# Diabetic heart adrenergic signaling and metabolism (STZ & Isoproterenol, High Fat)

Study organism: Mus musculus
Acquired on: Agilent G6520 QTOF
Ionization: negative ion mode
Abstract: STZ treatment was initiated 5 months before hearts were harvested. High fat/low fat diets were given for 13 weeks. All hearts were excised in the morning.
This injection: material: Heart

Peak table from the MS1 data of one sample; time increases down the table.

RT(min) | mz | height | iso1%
27.37 | 273.866 | 7.0e2 | -
27.38 | 580.937 | 8.1e2 | -
27.38 | 442.299 | 7.3e2 | -
27.38 | 392.256 | 7.2e2 | -
27.38 | 230.971 | 7.1e2 | -
27.38 | 472.231 | 6.9e2 | -
27.40 | 475.271 | 1.1e3 | -
27.40 | 418.225 | 8.8e2 | -
27.42 | 569.076 | 1.2e3 | 60
27.42 | 539.118 | 1.0e3 | -
27.42 | 353.180 | 9.6e2 | -
27.42 | 517.254 | 9.0e2 | -
27.43 | 330.956 | 1.2e3 | -
27.43 | 235.096 | 7.0e2 | -
27.45 | 513.270 | 8.9e2 | -
27.45 | 527.257 | 7.3e2 | -
27.45 | 297.805 | 6.8e2 | -
27.45 | 199.154 | 6.7e2 | -
27.47 | 337.881 | 1.1e3 | -
27.47 | 316.865 | 8.7e2 | -
27.47 | 290.886 | 8.4e2 | -
27.47 | 491.248 | 8.3e2 | -
27.48 | 195.897 | 1.0e3 | -
27.48 | 358.863 | 9.4e2 | -
27.48 | 530.285 | 8.2e2 | -
27.48 | 290.045 | 8.1e2 | -
27.48 | 209.053 | 7.9e2 | -
27.50 | 445.256 | 1.1e3 | -
27.50 | 269.228 | 7.8e2 | -
27.51 | 389.285 | 1.2e3 | -
27.51 | 314.890 | 1.1e3 | -
27.51 | 245.179 | 8.3e2 | -
27.53 | 503.257 | 1.3e3 | -
27.53 | 505.253 | 9.7e2 | -
27.53 | 230.905 | 8.9e2 | -
27.53 | 136.882 | 8.7e2 | -
27.53 | 481.156 | 8.5e2 | -
27.53 | 323.172 | 8.4e2 | -
27.55 | 463.265 | 1.2e3 | -
27.55 | 248.961 | 1.1e3 | -
27.55 | 159.835 | 8.8e2 | -
27.55 | 984.958 | 7.4e2 | -
27.56 | 588.928 | 8.6e2 | -
27.58 | 475.279 | 1.2e3 | -
27.58 | 260.904 | 1.2e3 | -
27.58 | 459.280 | 1.1e3 | -
27.58 | 253.007 | 7.4e2 | -
27.58 | 285.032 | 7.2e2 | -
27.58 | 643.329 | 7.0e2 | -
27.58 | 199.157 | 6.8e2 | -
27.60 | 479.275 | 8.9e2 | -
27.60 | 318.868 | 7.7e2 | -
27.60 | 504.261 | 7.5e2 | -
27.60 | 259.961 | 7.3e2 | -
27.60 | 727.337 | 7.1e2 | -
27.61 | 327.006 | 1.1e3 | -
27.61 | 249.021 | 1.1e3 | -
27.61 | 326.169 | 9.3e2 | -
27.61 | 531.263 | 8.3e2 | -
27.61 | 565.301 | 7.7e2 | -
27.63 | 501.247 | 1.1e3 | -
27.63 | 327.011 | 1.0e3 | -
27.63 | 828.956 | 9.1e2 | -
27.63 | 110.993 | 6.9e2 | -
27.65 | 390.232 | 1.0e3 | -
27.65 | 591.314 | 9.6e2 | -
27.65 | 284.253 | 7.3e2 | -
27.68 | 466.108 | 1.0e3 | -
27.70 | 274.865 | 1.2e3 | -
27.70 | 448.254 | 1.1e3 | -
27.70 | 193.042 | 7.0e2 | -
27.71 | 176.890 | 1.2e3 | -
27.71 | 479.269 | 1.2e3 | -
27.71 | 327.012 | 1.1e3 | -
27.71 | 318.131 | 1.1e3 | -
27.71 | 529.265 | 9.4e2 | -
27.71 | 276.915 | 6.7e2 | -
27.73 | 418.228 | 9.0e2 | -
27.73 | 603.934 | 8.1e2 | -
27.75 | 660.174 | 1.1e3 | -
27.75 | 345.070 | 1.0e3 | -
27.75 | 120.029 | 7.4e2 | -
27.75 | 366.870 | 7.3e2 | -
27.75 | 291.085 | 7.2e2 | -
27.75 | 404.209 | 7.1e2 | -
27.76 | 345.066 | 1.1e3 | -
27.76 | 381.210 | 1.0e3 | -
27.76 | 675.333 | 7.2e2 | -
27.76 | 281.232 | 7.0e2 | -
27.78 | 435.264 | 1.1e3 | -
27.78 | 513.268 | 9.4e2 | -
27.78 | 273.868 | 8.5e2 | -
27.78 | 425.234 | 7.9e2 | -
27.78 | 290.890 | 7.8e2 | -
27.78 | 302.912 | 7.7e2 | -
27.78 | 334.123 | 6.7e2 | -
27.81 | 518.128 | 1.1e3 | -
27.81 | 469.255 | 7.7e2 | -
27.83 | 444.225 | 8.8e2 | -
27.83 | 418.218 | 7.7e2 | -
27.83 | 514.253 | 6.7e2 | -
27.85 | 661.171 | 9.2e2 | -
27.85 | 462.251 | 8.3e2 | -
27.85 | 470.240 | 6.8e2 | -
27.85 | 284.251 | 6.8e2 | -
27.86 | 335.887 | 1.0e3 | -
27.86 | 448.245 | 9.5e2 | -
27.86 | 636.324 | 7.6e2 | -
27.86 | 338.879 | 6.8e2 | -
27.88 | 351.201 | 1.1e3 | -
27.88 | 475.278 | 9.6e2 | -
27.88 | 404.214 | 8.4e2 | -
27.88 | 311.892 | 7.7e2 | -
27.88 | 230.970 | 6.8e2 | -
27.91 | 314.888 | 8.6e2 | -
27.91 | 409.223 | 7.4e2 | -
27.93 | 488.262 | 8.7e2 | -
27.93 | 446.235 | 7.9e2 | -
27.95 | 334.124 | 7.2e2 | -
27.95 | 589.149 | 7.0e2 | -
27.95 | 193.044 | 6.8e2 | -
27.96 | 157.113 | 7.4e2 | -
27.96 | 418.224 | 7.2e2 | -
27.98 | 435.256 | 1.1e3 | -
28.00 | 395.226 | 8.4e2 | -
28.00 | 515.259 | 8.1e2 | -
28.00 | 195.018 | 8.1e2 | -
28.00 | 253.007 | 7.7e2 | -
28.00 | 636.318 | 6.9e2 | -
28.00 | 291.078 | 6.8e2 | -
28.00 | 209.053 | 6.7e2 | -
28.01 | 439.252 | 7.3e2 | -
28.03 | 459.281 | 9.4e2 | -
28.03 | 335.883 | 8.8e2 | -
28.03 | 120.026 | 7.8e2 | -
28.03 | 466.109 | 7.0e2 | -
28.03 | 278.138 | 6.7e2 | -
28.05 | 639.176 | 1.2e3 | -
28.05 | 577.115 | 1.1e3 | 49
28.05 | 637.321 | 8.9e2 | -
28.05 | 539.118 | 8.8e2 | -
28.05 | 171.126 | 7.8e2 | -
28.06 | 991.913 | 8.3e2 | -
28.08 | 280.968 | 1.1e3 | -
28.08 | 488.258 | 9.7e2 | -
28.08 | 443.227 | 7.0e2 | -
28.10 | 449.263 | 1.2e3 | -
28.10 | 260.907 | 1.0e3 | -
28.10 | 435.261 | 1.0e3 | -
28.10 | 501.241 | 1.0e3 | -
28.10 | 639.292 | 7.5e2 | -
28.11 | 434.271 | 1.0e3 | -
28.11 | 673.324 | 8.8e2 | -
28.11 | 463.261 | 8.3e2 | -
28.11 | 404.211 | 8.2e2 | -
28.11 | 361.176 | 7.5e2 | -
28.11 | 276.916 | 7.5e2 | -
28.11 | 332.899 | 7.3e2 | -
28.11 | 465.262 | 7.2e2 | -
28.11 | 418.225 | 6.9e2 | -
28.13 | 314.891 | 9.3e2 | -
28.13 | 607.347 | 7.9e2 | -
28.13 | 311.893 | 6.7e2 | -
28.14 | 635.319 | 1.2e3 | -
28.14 | 268.887 | 7.7e2 | -
28.14 | 444.219 | 7.2e2 | -
28.14 | 513.263 | 6.8e2 | -
28.16 | 318.866 | 9.1e2 | -
28.16 | 448.245 | 8.9e2 | -
28.16 | 365.211 | 7.5e2 | -
28.16 | 565.293 | 7.2e2 | -
28.18 | 390.288 | 1.3e3 | -
28.18 | 503.258 | 1.2e3 | -
28.18 | 462.257 | 7.6e2 | -
28.18 | 230.906 | 6.9e2 | -
28.18 | 444.111 | 6.8e2 | -
28.19 | 393.268 | 8.1e2 | -
28.19 | 313.890 | 7.1e2 | -
28.21 | 249.024 | 1.1e3 | -
28.21 | 480.944 | 7.4e2 | -
28.21 | 531.266 | 6.9e2 | -
28.21 | 415.223 | 6.7e2 | -
28.23 | 984.960 | 7.2e2 | -
28.24 | 280.965 | 9.3e2 | -
28.24 | 501.250 | 8.9e2 | -
28.26 | 445.213 | 1.2e3 | -
28.26 | 553.169 | 1.0e3 | -
28.26 | 591.144 | 7.4e2 | -
28.26 | 408.253 | 7.3e2 | -
28.28 | 517.254 | 8.2e2 | -
28.29 | 202.042 | 8.6e2 | -
28.29 | 365.207 | 8.5e2 | -
28.29 | 515.263 | 7.7e2 | -
28.29 | 304.154 | 7.7e2 | -
28.29 | 477.263 | 6.8e2 | -
28.31 | 589.144 | 1.2e3 | 53
28.31 | 274.038 | 1.1e3 | -
28.31 | 197.946 | 6.8e2 | -
28.33 | 617.322 | 7.9e2 | 58
28.33 | 699.349 | 7.0e2 | -
